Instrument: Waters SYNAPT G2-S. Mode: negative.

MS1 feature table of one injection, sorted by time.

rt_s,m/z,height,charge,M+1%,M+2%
432,419.257,8.9e2,-,-,-
432,367.172,8.8e2,-,-,-
432,507.174,7.1e2,-,-,-
432,401.193,5.8e2,-,-,-
432,275.123,5.2e2,-,-,-
432,401.175,4.2e2,-,-,-
436,299.183,2.2e3,-,-,-
436,297.167,2.0e3,-,-,-
436,516.281,2.0e3,1,52,-
436,347.166,1.9e3,-,-,-
436,353.229,1.8e3,1,23,-
436,243.157,1.6e3,-,-,-
436,491.218,1.5e3,-,-,-
436,225.057,9.2e2,-,-,-
436,457.235,8.5e2,-,-,-
436,351.158,7.5e2,-,-,-
436,496.253,5.7e2,-,-,-
436,323.180,5.6e2,-,-,-
436,381.184,3.8e2,-,-,-
436,146.960,3.6e2,-,-,-
441,447.249,2.1e3,-,-,-
441,225.061,1.7e3,-,-,-
441,315.177,1.6e3,-,-,-
441,427.208,1.4e3,-,-,-
441,307.151,9.5e2,-,-,-
441,459.248,8.9e2,-,-,-
441,309.167,7.0e2,-,-,-
441,311.181,6.2e2,-,-,-
441,470.238,3.2e2,-,-,-
441,515.311,2.4e2,-,-,-
444,255.157,1.9e3,-,-,-
444,471.252,1.8e3,1,36,-
444,609.350,1.3e3,-,-,-
444,433.272,1.1e3,-,-,-
444,467.218,7.7e2,-,-,-
444,327.159,6.1e2,-,-,-
444,479.257,5.8e2,-,-,-
444,457.270,5.1e2,-,-,-
444,151.923,2.6e2,-,-,-
449,445.236,2.1e3,1,30,-
